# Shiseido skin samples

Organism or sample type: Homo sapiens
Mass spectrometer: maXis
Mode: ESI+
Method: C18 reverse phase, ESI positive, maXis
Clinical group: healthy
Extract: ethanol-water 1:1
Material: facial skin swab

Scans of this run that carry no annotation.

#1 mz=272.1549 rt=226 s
m/z|intensity
152.059|8
166.077|7
167.086|100
168.140|3
180.029|12
181.122|8
197.046|7
200.943|7
213.043|6
223.928|11
225.133|3
234.981|2
244.175|2
244.303|3
252.961|6
270.171|11

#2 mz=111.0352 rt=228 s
m/z|intensity
74.974|35
88.022|88
97.023|22
100.033|100
107.992|15
108.956|62

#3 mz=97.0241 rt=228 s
m/z|intensity
97.006|100
97.041|61

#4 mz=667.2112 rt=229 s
m/z|intensity
137.071|61
140.131|43
167.069|59
174.062|51
209.079|58
250.060|66
251.023|50
297.094|44
297.222|55
315.126|55
333.201|69
349.094|52
362.064|79
425.136|42
441.166|44
445.246|45
460.092|44
507.341|68
509.824|47
526.551|82
535.131|44
561.672|56
561.911|50
568.802|45
601.727|60
622.699|100
647.111|47
653.203|52

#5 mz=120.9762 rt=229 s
m/z|intensity
84.959|100
120.978|7

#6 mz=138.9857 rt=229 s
m/z|intensity
84.959|59
102.962|20
120.980|100
121.047|8

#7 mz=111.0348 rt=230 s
m/z|intensity
79.017|100
82.021|28
88.020|100
92.951|48
96.009|49
99.013|52

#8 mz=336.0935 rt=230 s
m/z|intensity
85.029|90
120.054|75
137.058|93
144.090|71
161.140|84
184.987|79
221.131|88
222.212|21
223.752|23
224.760|17
237.906|74
252.025|16
280.872|83
286.164|61
290.897|74
301.104|32
302.032|43
306.114|100
307.089|77
319.287|62
334.238|32

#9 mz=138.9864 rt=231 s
m/z|intensity
84.957|36
86.963|14
102.970|59
112.907|3
120.979|100

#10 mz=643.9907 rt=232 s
m/z|intensity
84.077|82
133.086|82
224.007|83
273.140|54
324.080|79
325.109|81
358.848|63
370.089|62
379.031|52
401.089|64
419.833|100
424.973|53
433.088|52
438.235|56
448.812|59
455.120|56
464.846|92
465.070|60
466.143|74
492.744|72
495.886|78
499.934|64
503.795|88
518.797|55
534.340|82
576.188|58
610.999|58
626.002|69

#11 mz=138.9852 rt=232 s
m/z|intensity
84.956|30
98.062|19
102.968|83
118.940|16
120.980|100

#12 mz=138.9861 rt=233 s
m/z|intensity
84.958|97
85.100|14
85.961|27
102.969|100
120.979|99
121.011|21
127.010|21

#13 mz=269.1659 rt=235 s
m/z|intensity
81.070|57
85.076|100
93.067|61
95.084|65
111.078|81
121.097|50
147.113|18
159.102|71
173.115|50
179.133|51
195.136|41
210.971|57
220.198|13
234.948|51
243.050|60
245.052|67
251.163|34
252.957|66

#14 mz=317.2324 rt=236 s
m/z|intensity
113.085|14
146.081|23
157.887|4
179.062|12
185.133|22
198.185|100
199.190|12
216.974|21
228.057|30
232.966|4
233.095|10
243.913|27
273.233|8
290.057|32
296.915|13
300.916|13
301.076|17
301.245|17
314.847|24

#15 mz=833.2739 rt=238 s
m/z|intensity
123.079|3
137.061|4
150.070|6
158.072|3
174.101|4
175.036|10
181.195|4
205.046|8
258.085|6
301.087|5
371.131|4
403.145|5
415.141|3
427.264|100
428.274|32
428.332|4
429.151|8
429.280|6
537.178|3
568.099|4
636.238|5
637.212|4
638.234|4
662.079|4
682.857|4
746.814|4
822.266|5
831.274|5

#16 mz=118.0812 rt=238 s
m/z|intensity
118.033|38
118.086|100

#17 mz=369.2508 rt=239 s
m/z|intensity
81.033|23
91.053|27
95.043|33
119.084|31
135.118|24
147.069|26
156.075|28
159.115|31
173.115|26
183.144|22
222.126|23
229.140|35
238.081|28
245.141|22
246.148|33
252.076|25
269.104|22
271.143|21
277.211|58
277.838|37
281.939|39
282.807|28
310.162|26
333.212|21
351.252|100
365.195|27
367.240|26
367.394|26

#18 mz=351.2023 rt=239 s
m/z|intensity
88.936|16
111.078|67
125.093|72
133.069|53
135.078|45
149.132|58
169.129|43
179.062|77
181.079|66
190.096|66
232.934|33
284.136|57
293.244|61
331.128|57
335.235|65
338.898|32
346.244|13
349.194|100
349.235|100
349.692|72

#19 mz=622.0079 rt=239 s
m/z|intensity
137.056|28
143.053|30
225.932|38
245.934|35
248.930|34
248.976|44
279.096|29
291.969|28
295.181|33
311.953|31
331.950|40
382.353|35
384.112|30
392.816|34
393.968|44
413.984|41
451.846|53
477.988|55
494.025|30
505.542|32
540.002|100
540.153|34
558.029|35
561.166|38
567.134|30
585.323|29
596.319|31
598.681|33

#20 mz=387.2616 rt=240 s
m/z|intensity
107.078|17
113.097|18
137.056|19
137.100|21
139.108|20
165.136|18
174.067|21
179.133|21
190.077|18
202.140|22
208.100|21
209.153|18
225.051|20
229.141|52
248.088|26
264.854|19
269.097|19
277.219|41
303.819|20
313.109|18
316.861|23
327.678|22
334.879|20
351.253|100
369.269|70
370.271|28
370.881|26
385.197|29

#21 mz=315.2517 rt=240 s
m/z|intensity
197.884|7
212.200|100
213.209|17
254.878|3
264.934|6
269.150|3

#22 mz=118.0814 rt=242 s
m/z|intensity
78.147|100

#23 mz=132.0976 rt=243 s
m/z|intensity
77.006|32
86.094|30
113.966|100
114.967|29

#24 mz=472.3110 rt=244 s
m/z|intensity
99.080|29
153.089|27
176.046|39
199.133|53
214.115|34
227.986|33
240.924|47
257.173|38
261.111|30
262.085|30
291.195|49
337.885|45
340.888|28
353.228|100
354.232|31
362.064|32
363.988|42
382.860|25
390.884|40
412.208|36
414.919|28
428.850|37
431.846|29
451.064|44
454.140|34
455.982|26
457.243|30
469.682|30

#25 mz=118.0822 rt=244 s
m/z|intensity
100.021|100

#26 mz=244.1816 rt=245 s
m/z|intensity
132.024|4
163.153|15
191.141|17
204.910|8
225.057|13
226.180|100
227.030|5
227.186|12
228.240|8

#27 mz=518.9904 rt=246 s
m/z|intensity
143.076|21
210.089|22
221.133|19
225.869|25
248.895|21
283.176|25
293.063|21
320.752|19
323.090|19
341.931|18
361.326|26
393.369|31
395.476|43
413.909|18
432.835|25
440.112|20
443.843|27
450.150|20
478.926|31
494.928|20
496.018|18
498.975|35
499.380|21
507.496|100
507.991|20
516.529|33
516.707|37
517.309|25

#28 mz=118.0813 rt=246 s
m/z|intensity
100.021|1
118.085|100

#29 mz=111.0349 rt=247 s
m/z|intensity
79.014|5
82.022|11
87.005|16
88.023|19
90.006|12
97.029|100
97.053|6
99.013|16
100.035|14
102.969|18
103.140|5
108.957|7

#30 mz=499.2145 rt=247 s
m/z|intensity
183.082|8
184.055|18
184.083|10
195.101|13
201.119|12
207.066|22
227.974|13
233.073|17
261.108|100
261.141|13
261.225|10
262.114|19
271.097|19
295.159|9
308.942|10
320.853|11
355.111|13
363.121|9
372.098|13
404.492|10
415.017|18
437.160|10
459.823|14
460.149|12
461.200|10
471.384|11
474.021|14
480.774|9
